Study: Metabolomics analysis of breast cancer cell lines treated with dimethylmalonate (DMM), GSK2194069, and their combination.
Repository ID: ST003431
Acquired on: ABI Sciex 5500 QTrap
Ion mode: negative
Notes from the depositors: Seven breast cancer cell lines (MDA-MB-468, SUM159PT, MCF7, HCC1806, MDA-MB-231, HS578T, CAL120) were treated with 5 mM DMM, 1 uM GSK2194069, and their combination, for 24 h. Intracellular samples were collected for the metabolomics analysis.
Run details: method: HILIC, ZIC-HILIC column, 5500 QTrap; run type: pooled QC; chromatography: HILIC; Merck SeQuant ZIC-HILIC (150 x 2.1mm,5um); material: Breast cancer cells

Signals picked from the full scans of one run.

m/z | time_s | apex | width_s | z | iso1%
253.217 | 53 | 2.9e3 | 5 | - | -
255.230 | 80 | 5.1e4 | 20 | - | -
93.035 | 83 | 2.8e4 | 9 | - | -
195.045 | 84 | 1.6e4 | 7 | - | -
253.217 | 84 | 6.0e3 | 11 | - | -
227.202 | 89 | 1.6e4 | 16 | - | -
195.045 | 104 | 1.9e6 | 7 | - | -
93.035 | 105 | 3.0e6 | 7 | - | -
269.249 | 105 | 1.1e4 | 6 | - | -
73.030 | 135 | 4.4e5 | 4 | - | -
88.052 | 159 | 3.2e5 | 9 | - | -
44.998 | 175 | 2.0e6 | 120 | - | -
73.030 | 178 | 2.4e5 | 35 | - | -
88.052 | 193 | 7.0e4 | 5 | - | -
59.014 | 210 | 9.0e5 | 82 | - | -
147.045 | 228 | 1.4e6 | 14 | - | -
78.960 | 258 | 5.8e2 | 3 | - | -
78.960 | 277 | 5.0e2 | 6 | - | -
78.960 | 294 | 5.2e2 | 4 | - | -
78.960 | 301 | 3.1e2 | 11 | - | -
78.960 | 316 | 6.1e2 | 7 | - | -
78.960 | 319 | 5.2e2 | 7 | - | -
78.960 | 333 | 6.1e2 | 4 | - | -
120.012 | 334 | 1.2e5 | 7 | - | -
88.040 | 334 | 5.3e4 | 16 | - | -
79.957 | 334 | 6.0e3 | 5 | - | -
78.960 | 336 | 6.1e2 | 10 | - | -
272.900 | 340 | 7.3e2 | 5 | - | -
78.960 | 352 | 7.4e2 | 5 | - | -
128.035 | 358 | 2.3e3 | 11 | - | -
79.957 | 364 | 3.4e3 | 7 | - | -
120.012 | 369 | 5.7e4 | 24 | - | -
78.960 | 372 | 8.6e2 | 5 | - | -
88.040 | 374 | 5.0e4 | 9 | - | -
102.056 | 383 | 3.0e6 | 4 | - | -
128.035 | 383 | 8.6e5 | 6 | - | -
78.960 | 384 | 6.1e2 | 10 | - | -
79.957 | 387 | 1.0e4 | 7 | - | -
88.040 | 396 | 1.1e6 | 8 | - | -
115.004 | 397 | 2.5e5 | 6 | - | -
88.040 | 399 | 1.1e6 | 4 | - | -
78.960 | 399 | 7.4e2 | 11 | - | -
115.004 | 400 | 2.0e5 | 4 | - | -
71.014 | 402 | 2.5e4 | 4 | - | -
115.004 | 403 | 1.0e5 | 4 | - | -
73.033 | 412 | 2.4e4 | 38 | - | -
99.009 | 412 | 4.2e3 | 19 | - | -
120.012 | 417 | 5.8e4 | 4 | - | -
87.009 | 417 | 4.3e3 | 103 | - | -
79.957 | 418 | 1.2e3 | 16 | - | -
78.960 | 424 | 3.7e2 | 12 | - | -
120.012 | 435 | 3.6e5 | 13 | - | -
74.007 | 435 | 1.2e5 | 12 | - | -
88.040 | 442 | 1.3e4 | 6 | - | -
78.960 | 442 | 6.1e2 | 8 | - | -
115.004 | 450 | 1.8e4 | 38 | - | -
120.012 | 462 | 4.7e4 | 3 | - | -
88.040 | 464 | 2.1e4 | 41 | - | -
99.009 | 490 | 3.2e3 | 16 | - | -
71.014 | 496 | 2.4e4 | 30 | - | -
111.009 | 515 | 5.2e4 | 11 | - | -
173.009 | 515 | 5.3e3 | 94 | - | -
74.007 | 524 | 2.0e3 | 9 | - | -
74.007 | 531 | 1.0e3 | 6 | - | -
131.083 | 777 | 2.4e6 | 20 | - | -
156.078 | 779 | 1.5e5 | 20 | - | -
